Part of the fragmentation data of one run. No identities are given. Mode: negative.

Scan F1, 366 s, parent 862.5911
111.0021; 29
118.9845; 27
213.0149; 100
219.0262; 92
367.0216; 31
387.0246; 35
435.0249; 48
501.3334; 33
768.1404; 33

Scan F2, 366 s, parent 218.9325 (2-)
129.8662; 6
160.8415; 100
170.9869; 6
174.9898; 21
178.9925; 10
190.9936; 8
198.9814; 8
198.9994; 12
201.8344; 10
201.8804; 5

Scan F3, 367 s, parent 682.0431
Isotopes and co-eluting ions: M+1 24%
143.0109; 21
160.8418; 7
213.0146; 41
219.1160; 19
229.0090; 9
310.8679; 5
363.1261; 4
453.0331; 100
650.0508; 11
682.0426; 50

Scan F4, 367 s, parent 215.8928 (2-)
125.8724; 100
126.8804; 7
157.8625; 27
170.8708; 4
219.1201; 5

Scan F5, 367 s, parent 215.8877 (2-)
125.8724; 100
126.8803; 8
157.8625; 30
218.1962; 6

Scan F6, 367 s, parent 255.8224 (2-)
219.8454; 100

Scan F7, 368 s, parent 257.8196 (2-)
219.8455; 47
221.8424; 100

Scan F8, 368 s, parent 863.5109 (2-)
60.7372; 29
208.9129; 14
213.0149; 34
215.9906; 46
216.0172; 100
277.7387; 13
435.0233; 18

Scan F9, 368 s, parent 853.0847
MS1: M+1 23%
60.9164; 39
60.9194; 17
172.9325; 16
213.0145; 24
347.0131; 19
477.4341; 16
590.4909; 23
594.6949; 16
701.8629; 31
853.0859; 100

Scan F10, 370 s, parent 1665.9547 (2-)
137.3886; 8
181.5975; 8
215.5959; 100
241.4410; 7
277.6934; 7
321.9530; 8
450.7919; 9
497.4760; 7

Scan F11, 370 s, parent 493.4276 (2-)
60.9201; 11
204.8390; 10
220.8527; 23
222.8505; 30
265.1542; 11
449.4364; 25
457.1334; 10
458.1318; 24
475.4149; 15
493.4262; 100

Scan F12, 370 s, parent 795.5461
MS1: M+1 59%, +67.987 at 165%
60.9175; 26
60.9206; 10
276.1408; 10
281.2492; 100
314.6975; 10
413.9525; 9
701.9270; 9
702.1074; 11
702.2346; 14
795.5443; 45

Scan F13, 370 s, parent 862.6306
69.0787; 30
213.0145; 100
484.2538; 41

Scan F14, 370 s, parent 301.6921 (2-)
60.6300; 24
217.3965; 100
221.8429; 35
223.8405; 19
240.9889; 19
252.9912; 24
261.0000; 20
263.8904; 71
265.8879; 36
280.9854; 43

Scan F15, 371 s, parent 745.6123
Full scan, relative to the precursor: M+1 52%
60.9188; 100
145.9267; 58
153.1856; 49
427.4324; 59
702.5216; 61
742.7013; 49

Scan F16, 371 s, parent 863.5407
64.9022; 8
115.9269; 9
213.0148; 32
214.0143; 11
215.9781; 100
299.1203; 9
349.7942; 12
355.3731; 13
692.4419; 9

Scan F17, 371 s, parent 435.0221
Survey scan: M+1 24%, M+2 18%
327.0052; 2
328.9837; 1
347.0102; 2
367.0221; 1
374.9908; 1
394.9998; 1
415.0186; 3
435.0232; 100

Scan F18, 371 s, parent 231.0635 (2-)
99.9248; 14
127.8693; 14
143.9516; 9
159.0422; 48
167.0671; 28
175.9414; 13
184.9500; 21
190.9920; 12
211.0005; 14
231.0638; 100

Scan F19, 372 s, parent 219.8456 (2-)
129.8667; 1
159.8932; 1
160.8416; 13
184.8759; 1
201.8353; 1
201.8797; 1
202.8869; 2
219.8454; 100

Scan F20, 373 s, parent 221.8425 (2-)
154.9916; 1
162.8386; 16
176.8367; 2
184.8763; 1
186.8730; 1
202.8871; 1
203.8318; 2
204.8833; 1
219.8452; 1
221.8425; 100

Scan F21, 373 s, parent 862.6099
90.8704; 15
166.0195; 16
213.0148; 29
215.7923; 100
215.8192; 87
435.0231; 20

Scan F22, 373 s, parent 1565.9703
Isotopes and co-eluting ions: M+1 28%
162.2557; 26
273.2380; 30
301.7112; 50
555.0538; 30
579.4042; 26
710.8339; 100

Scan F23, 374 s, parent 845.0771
128.8353; 22
219.0421; 100
257.7932; 20
280.2612; 21
301.6981; 25
845.0712; 57

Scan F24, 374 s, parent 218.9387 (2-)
129.8665; 17
160.8414; 100
170.9869; 12
174.9897; 41
178.9920; 14
190.9921; 11
198.9828; 18
198.9990; 16
201.8355; 24
201.8792; 11

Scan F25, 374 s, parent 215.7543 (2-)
125.8724; 100
126.8801; 7
157.8625; 27
170.8705; 5
194.9870; 3
219.1119; 4

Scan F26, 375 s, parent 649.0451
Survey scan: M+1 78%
76.0427; 1
213.0149; 3
215.2005; 6
215.2271; 13
347.0145; 2
367.0201; 2
387.0251; 2
435.0225; 20
629.0387; 3
649.0464; 100

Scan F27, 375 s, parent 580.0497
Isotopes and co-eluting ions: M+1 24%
216.1042; 7
347.0295; 1
367.0342; 7
471.0309; 1
491.0457; 2
559.0358; 2
560.0415; 2
580.0500; 100

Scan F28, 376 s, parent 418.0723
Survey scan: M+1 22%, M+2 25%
160.8418; 4
162.8386; 100
418.0744; 32

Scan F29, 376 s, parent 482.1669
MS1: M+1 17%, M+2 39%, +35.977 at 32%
60.9208; 6
125.8726; 52
126.8803; 23
155.8826; 5
157.8621; 12
168.8920; 5
409.1380; 100

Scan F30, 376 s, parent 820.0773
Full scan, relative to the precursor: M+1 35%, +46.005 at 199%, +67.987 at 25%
60.9184; 26
94.8631; 10
391.3076; 14
445.3100; 13
526.9102; 11
557.6609; 11
632.9217; 13
702.4324; 24
769.9034; 13
820.0765; 100

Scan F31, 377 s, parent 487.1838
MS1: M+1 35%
73.0398; 67
85.0397; 7
173.0576; 9
216.1305; 24
259.1068; 100
487.1834; 56

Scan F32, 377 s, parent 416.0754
160.8416; 100
219.1356; 3
381.1076; 4
416.0758; 28

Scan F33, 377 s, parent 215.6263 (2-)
125.8724; 100
126.8800; 7
157.8626; 26
166.9922; 4
170.8699; 4
194.9874; 6

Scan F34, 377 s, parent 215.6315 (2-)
125.8725; 100
126.8802; 8
157.8626; 28
166.9925; 4
170.8703; 5
194.9876; 7

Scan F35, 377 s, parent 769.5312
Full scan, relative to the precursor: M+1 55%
60.9157; 15
60.9191; 14
100.1349; 9
255.2330; 100
257.9658; 7
404.1646; 8
701.5109; 14
769.5335; 42

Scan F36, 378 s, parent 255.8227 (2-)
219.8455; 100

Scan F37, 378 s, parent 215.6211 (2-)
125.8724; 100
126.8805; 7
157.8624; 24
166.9924; 5
170.8710; 5
182.8586; 3
194.9878; 7

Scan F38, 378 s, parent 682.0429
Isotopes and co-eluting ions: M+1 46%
143.0110; 20
160.8411; 6
213.0141; 33
215.9248; 39
306.9270; 4
452.0398; 5
453.0331; 100
650.0515; 7
682.0430; 43

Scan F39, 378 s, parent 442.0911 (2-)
60.9243; 4
60.9274; 4
160.8417; 100
162.8383; 5
301.7139; 4
407.1209; 4
442.0919; 39

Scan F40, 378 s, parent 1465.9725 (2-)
709.1017; 100
709.2239; 100
843.2795; 60

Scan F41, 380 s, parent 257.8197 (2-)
219.8455; 48
221.8424; 100

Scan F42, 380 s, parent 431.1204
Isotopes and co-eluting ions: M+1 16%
160.8415; 17
162.8384; 13
171.0559; 8
173.0580; 40
199.0376; 60
231.0098; 7
231.0751; 100
390.9975; 6
411.0035; 11
431.1200; 15

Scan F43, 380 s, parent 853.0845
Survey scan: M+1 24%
216.1821; 100
312.7125; 14
357.0297; 12
425.2663; 11
533.9166; 11
648.2759; 14
853.0930; 59

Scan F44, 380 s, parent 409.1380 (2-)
60.7418; 4
125.8725; 19
126.8802; 51
153.0372; 2
215.9444; 9
215.9716; 6
283.2649; 3
368.9777; 2
388.9877; 3
409.1374; 100

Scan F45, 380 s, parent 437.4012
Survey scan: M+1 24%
128.8772; 2
160.8419; 3
168.9072; 3
215.9364; 13
215.9631; 8
376.9893; 3
393.4141; 3
396.9937; 3
417.0028; 2
437.4016; 100

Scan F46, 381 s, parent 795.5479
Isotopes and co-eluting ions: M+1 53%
96.9598; 5
154.0077; 5
219.0531; 22
281.2495; 100
284.1689; 4
402.2666; 5
417.7159; 6
513.2908; 8
597.3146; 5
795.5441; 45

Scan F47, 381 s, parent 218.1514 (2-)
127.8695; 100
128.8776; 6
158.8459; 8
159.8597; 26
172.8676; 5
174.9894; 10
178.9925; 3
181.8969; 4
198.9815; 4
198.9993; 5

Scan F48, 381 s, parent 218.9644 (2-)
129.8664; 15
160.8416; 100
170.9868; 13
174.9895; 37
178.9924; 16
198.9816; 18
198.9997; 21
201.8347; 18
202.8866; 10
215.5901; 41

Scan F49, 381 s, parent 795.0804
60.9160; 12
104.1169; 5
281.2490; 100
302.2001; 6
500.3099; 7
513.2919; 8
701.5073; 12
795.0726; 22

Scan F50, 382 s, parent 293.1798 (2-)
60.7407; 2
96.9591; 52
164.8356; 2
215.9769; 10
252.9873; 4
272.9976; 5
293.1799; 100

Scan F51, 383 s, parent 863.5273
171.9972; 20
213.0146; 52
219.0769; 100
435.0273; 24

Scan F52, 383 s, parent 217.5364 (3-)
127.8695; 100
128.8773; 4
145.0260; 8
156.8942; 4
158.8459; 6
159.8597; 28
172.9927; 30
173.9958; 4
181.8969; 5
197.0025; 4

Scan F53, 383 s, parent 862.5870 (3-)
702.0137; 100
2485.2485; 82

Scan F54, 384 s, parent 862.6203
60.9183; 87
66.0797; 28
213.0145; 100
508.6586; 28
701.7145; 62

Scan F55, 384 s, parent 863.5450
60.9163; 54
60.9192; 64
78.0180; 32
213.0136; 100
323.6654; 46
435.0234; 58
539.7867; 43
667.2139; 42
701.7320; 58

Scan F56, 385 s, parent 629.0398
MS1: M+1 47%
60.9214; 4
154.9668; 2
184.8503; 1
267.7129; 2
501.0212; 2
549.0129; 2
565.6874; 2
602.0732; 2
609.0356; 2
629.0392; 100

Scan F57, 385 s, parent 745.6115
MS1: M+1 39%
162.8390; 22
197.7859; 24
202.1417; 23
219.1450; 100
238.1702; 24
291.7562; 24
295.7337; 26
488.9985; 26

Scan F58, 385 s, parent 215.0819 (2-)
122.8935; 5
125.8724; 100
126.8804; 8
128.9952; 4
157.8624; 26
166.9921; 9
170.8710; 5
182.8588; 14
194.9875; 13
219.1672; 6

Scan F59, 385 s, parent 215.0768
813.4382; 48
1973.7123; 49
5591.9575; 100

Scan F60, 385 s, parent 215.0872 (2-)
122.8935; 5
125.8725; 100
126.8800; 7
128.9948; 4
157.8626; 28
166.9924; 7
182.8596; 10
186.8974; 4
194.9871; 13
219.1218; 5

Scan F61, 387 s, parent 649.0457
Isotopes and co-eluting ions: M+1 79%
213.0152; 2
215.2066; 14
215.2328; 4
347.0144; 2
367.0193; 2
387.0238; 2
435.0224; 20
580.0516; 2
629.0354; 3
649.0458; 100

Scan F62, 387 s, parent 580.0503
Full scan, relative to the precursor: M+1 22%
60.9202; 1
60.9231; 1
298.0218; 1
367.0349; 8
453.0757; 1
491.0468; 1
532.7752; 1
559.0364; 2
560.0466; 2
580.0500; 100

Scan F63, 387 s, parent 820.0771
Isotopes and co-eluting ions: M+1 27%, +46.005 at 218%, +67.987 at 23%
62.0344; 10
215.9948; 100
216.0202; 16
283.2924; 12
294.2223; 10
349.7539; 12
820.0767; 92

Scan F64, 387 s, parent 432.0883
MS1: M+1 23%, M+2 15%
60.9204; 3
160.8423; 4
162.8386; 100
173.0589; 3
199.0378; 6
200.0413; 4
231.0740; 7
232.0793; 7
412.0143; 6
432.0894; 35

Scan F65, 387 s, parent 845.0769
60.9188; 85
124.9379; 29
140.0510; 30
701.5753; 69
762.4312; 31
845.0737; 100

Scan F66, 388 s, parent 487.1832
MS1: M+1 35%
73.0397; 76
85.0396; 9
173.0581; 10
216.1191; 18
216.1453; 7
259.1067; 100
285.1585; 3
301.1192; 4
487.1836; 61

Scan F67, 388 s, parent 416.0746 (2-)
160.8416; 100
162.8386; 4
219.1298; 6
381.1089; 3
416.0758; 30

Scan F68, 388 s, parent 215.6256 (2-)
122.8934; 3
125.8725; 100
126.8803; 7
157.8625; 28
170.8703; 4
194.9874; 6

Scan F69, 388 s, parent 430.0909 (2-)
60.7257; 4
148.9089; 5
160.8416; 100
216.1180; 13
395.1189; 3
430.0896; 37

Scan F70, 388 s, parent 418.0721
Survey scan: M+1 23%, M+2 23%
160.8416; 5
162.8386; 100
216.0955; 13
383.1027; 4
418.0761; 29

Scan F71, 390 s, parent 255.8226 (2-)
219.8455; 100

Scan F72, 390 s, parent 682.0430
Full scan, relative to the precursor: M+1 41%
92.9949; 5
143.0107; 23
160.8425; 6
213.0145; 43
219.0397; 18
229.0087; 10
239.0120; 7
453.0338; 100
650.0490; 6
682.0424; 48

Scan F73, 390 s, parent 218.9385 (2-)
129.8669; 14
158.8925; 11
160.8417; 100
174.9896; 38
178.9915; 19
184.8761; 13
198.9833; 14
198.9990; 19
201.8347; 21
201.8797; 11

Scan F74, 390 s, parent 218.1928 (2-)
127.8695; 100
128.8778; 7
158.8456; 6
159.8596; 29
174.9888; 8
181.8968; 4
198.9817; 4
198.9996; 4
215.5899; 14
215.6164; 5

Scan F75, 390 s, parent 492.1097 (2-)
60.7875; 10
96.9591; 100
184.8761; 13
202.8873; 12
215.5792; 35
215.6055; 21
220.8532; 83
221.8427; 10
456.1327; 42
492.1117; 8

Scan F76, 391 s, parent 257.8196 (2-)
219.8454; 48
221.8424; 100

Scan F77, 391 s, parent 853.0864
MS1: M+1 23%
213.0138; 23
231.1508; 16
723.7720; 19
750.5239; 17
777.2446; 20
853.0838; 100

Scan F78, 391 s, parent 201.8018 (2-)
141.8675; 6
159.8930; 15
164.8356; 100
166.8327; 29
201.8018; 86
219.8455; 7

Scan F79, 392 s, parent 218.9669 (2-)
129.8664; 14
160.8416; 100
170.9868; 15
174.9897; 41
178.9922; 16
190.9917; 10
198.9827; 18
198.9995; 23
201.8345; 14
201.8789; 12

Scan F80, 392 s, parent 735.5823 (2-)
55.8726; 32
60.9217; 100
78.7448; 26
88.9825; 27
115.5673; 28
136.5026; 32
227.1082; 56
424.5239; 29
701.9569; 39

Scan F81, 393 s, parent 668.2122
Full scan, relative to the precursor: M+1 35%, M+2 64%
73.8888; 4
130.8443; 4
130.8969; 3
160.8416; 100
219.0274; 10
219.0526; 6
416.0755; 11
436.2053; 4
538.1980; 4
668.2129; 15

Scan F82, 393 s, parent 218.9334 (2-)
129.8663; 19
160.8416; 100
170.9867; 16
174.9894; 51
178.9918; 18
190.9919; 12
198.9826; 22
198.9991; 25
201.8352; 29
201.8788; 12

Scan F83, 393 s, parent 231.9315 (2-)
99.9249; 79
100.9327; 33
115.9199; 53
116.9275; 43
127.8694; 100
129.9355; 36
143.9513; 45
175.9416; 79
186.9342; 43
187.9417; 54

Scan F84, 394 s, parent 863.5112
60.9161; 37
60.9205; 42
103.8777; 32
137.9041; 30
213.0139; 100
280.2751; 30
435.0245; 38
701.6158; 52

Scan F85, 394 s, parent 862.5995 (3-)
217.5177; 40
217.5428; 100

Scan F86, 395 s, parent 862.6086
133.8712; 59
175.7834; 60
213.0147; 100
367.0115; 72
437.1180; 62
512.8515; 65
584.8516; 63
613.2485; 74
675.6914; 63
739.2534; 72

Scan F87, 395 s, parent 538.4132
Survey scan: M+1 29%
55.0179; 5
60.9288; 6
99.0078; 100
161.1224; 4
187.9445; 3
519.0249; 4

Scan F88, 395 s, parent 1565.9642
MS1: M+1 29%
143.1143; 40
175.2195; 41
234.1309; 42
327.6566; 50
344.5621; 44
526.9399; 46
657.7432; 46
670.7683; 52
710.7184; 100
1460.4574; 47

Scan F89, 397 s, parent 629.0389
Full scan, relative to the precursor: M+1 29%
53.0663; 1
60.9230; 3
162.8382; 2
216.2001; 1
244.2837; 2
301.7058; 3
430.7220; 2
475.4106; 2
626.1272; 2
629.0394; 100

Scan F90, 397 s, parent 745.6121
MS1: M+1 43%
188.8744; 21
219.1405; 100
246.2947; 27
268.8559; 27

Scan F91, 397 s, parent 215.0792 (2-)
122.8937; 4
125.8725; 100
126.8800; 9
128.9952; 4
157.8626; 27
166.9920; 11
170.8706; 5
182.8594; 14
194.9875; 15
219.1439; 6

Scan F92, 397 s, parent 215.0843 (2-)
60.9213; 4
116.9950; 4
125.8725; 100
126.8801; 5
128.9954; 5
157.8626; 24
166.9923; 9
170.8706; 4
182.8595; 15
194.9881; 14

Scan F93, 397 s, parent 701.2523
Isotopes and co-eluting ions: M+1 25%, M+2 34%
60.9181; 13
78.9916; 4
105.0577; 5
127.8692; 5
160.8411; 8
162.8385; 100
169.0794; 4
211.0732; 5
243.8812; 10
701.2552; 38

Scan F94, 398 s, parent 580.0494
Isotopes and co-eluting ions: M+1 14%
126.1000; 1
155.9513; 1
162.8391; 1
194.8095; 1
347.0326; 1
367.0344; 8
491.0446; 1
559.0358; 2
560.0477; 2
580.0502; 100

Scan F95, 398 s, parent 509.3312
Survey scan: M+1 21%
60.9209; 7
60.9239; 4
79.9563; 91
80.9645; 6
143.1501; 4
163.0755; 18
243.0331; 13
509.3316; 100

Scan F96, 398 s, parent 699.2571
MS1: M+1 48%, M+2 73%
57.0157; 4
60.9211; 13
89.8766; 5
125.8725; 13
160.8415; 100
241.8854; 14
484.2449; 5
593.2751; 5
699.2538; 33

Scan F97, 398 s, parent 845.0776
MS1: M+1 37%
60.9166; 41
60.9196; 68
125.8974; 35
133.9298; 33
301.7097; 61
700.0273; 38
703.0086; 47
803.4119; 35
812.1870; 40
845.0735; 100

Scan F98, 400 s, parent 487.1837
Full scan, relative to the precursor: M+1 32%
73.0397; 79
85.0397; 8
132.9735; 3
173.0578; 10
216.0156; 32
259.1068; 100
446.9931; 3
487.1839; 65

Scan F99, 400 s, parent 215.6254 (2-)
125.8724; 100
126.8805; 9
157.8625; 28
166.9925; 3
170.8699; 4
194.9877; 6

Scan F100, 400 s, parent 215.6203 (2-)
125.8724; 100
126.8802; 7
157.8625; 27
166.9928; 4
170.8707; 3
182.8588; 3
194.9874; 7

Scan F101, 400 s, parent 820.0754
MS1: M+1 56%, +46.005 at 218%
60.9164; 14
60.9195; 25
162.2002; 12
702.1501; 19
820.0778; 100

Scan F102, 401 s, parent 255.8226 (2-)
219.8455; 100

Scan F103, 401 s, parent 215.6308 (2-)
125.8725; 100
126.8801; 7
157.8626; 27
166.9922; 3
170.8705; 4
194.9869; 5

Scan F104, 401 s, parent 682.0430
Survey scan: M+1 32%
60.9289; 11
76.0169; 3
143.0106; 26
160.8417; 6
163.9979; 4
213.0147; 40
239.0101; 7
453.0341; 100
650.0526; 8
682.0411; 47

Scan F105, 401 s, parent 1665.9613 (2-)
165.0548; 66
244.2290; 61
267.5883; 70
301.7169; 100
382.0702; 59
650.4523; 68
712.6495; 71
823.9454; 73

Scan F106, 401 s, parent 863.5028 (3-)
301.6600; 100
435.0203; 72

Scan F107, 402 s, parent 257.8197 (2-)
219.8454; 48
221.8424; 100

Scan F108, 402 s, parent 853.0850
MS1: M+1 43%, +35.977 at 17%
60.9168; 17
60.9206; 42
126.1476; 17
392.9892; 16
702.2888; 19
702.4106; 37
853.0899; 100

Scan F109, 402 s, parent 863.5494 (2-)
60.6422; 17
64.0375; 17
111.7253; 15
181.8044; 16
207.9350; 15
208.9022; 17
213.0143; 53
217.2585; 100
350.5262; 16
435.0283; 16

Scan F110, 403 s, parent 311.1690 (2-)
60.6403; 3
133.6668; 2
183.0124; 9
216.9888; 2
217.2564; 13
222.9990; 3
250.9941; 4
270.9982; 5
290.9843; 14
311.1693; 100

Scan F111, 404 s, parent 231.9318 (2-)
99.9249; 96
100.9327; 33
115.9199; 63
116.9278; 46
127.8696; 98
142.9435; 32
143.9518; 46
175.9414; 100
186.9347; 51
187.9419; 70

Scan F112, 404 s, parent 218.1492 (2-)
127.8695; 100
128.8781; 7
158.8460; 6
159.8596; 28
172.8674; 4
174.9897; 12
178.9922; 3
181.8970; 6
190.9916; 3
198.9988; 5

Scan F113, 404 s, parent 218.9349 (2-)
129.8665; 21
160.8416; 100
170.9871; 16
174.9896; 46
178.9925; 13
184.8762; 12
198.9820; 20
198.9989; 19
201.8347; 25
202.8872; 10

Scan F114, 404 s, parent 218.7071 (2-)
61.9875; 14
127.8695; 100
159.8590; 29
170.9872; 23
174.9898; 74
178.9931; 28
190.9935; 14
198.9816; 31
198.9999; 36
215.5797; 77

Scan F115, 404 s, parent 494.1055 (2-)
60.7902; 15
204.8387; 24
204.8839; 11
215.5612; 34
215.5880; 52
220.8532; 47
222.8502; 100
456.1318; 25
458.1313; 50
494.1073; 23

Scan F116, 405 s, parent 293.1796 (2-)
60.7405; 2
96.9591; 49
164.8352; 2
215.9600; 4
215.9865; 6
252.9899; 4
272.9988; 4
293.1798; 100

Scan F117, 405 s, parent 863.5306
60.9161; 36
60.9203; 100
78.9714; 36
213.0149; 95
656.9114; 39
701.6789; 86
701.7906; 43
741.0089; 49

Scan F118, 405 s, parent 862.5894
105.9592; 26
213.0139; 78
219.0555; 54
219.0811; 100
650.3976; 33

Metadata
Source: Danio rerio
Instrument: Thermo Q Exactive HF-X Orbitrap
Method: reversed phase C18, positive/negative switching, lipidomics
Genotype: tango2 mutant
Material: muscle
Time: 4 weeks
This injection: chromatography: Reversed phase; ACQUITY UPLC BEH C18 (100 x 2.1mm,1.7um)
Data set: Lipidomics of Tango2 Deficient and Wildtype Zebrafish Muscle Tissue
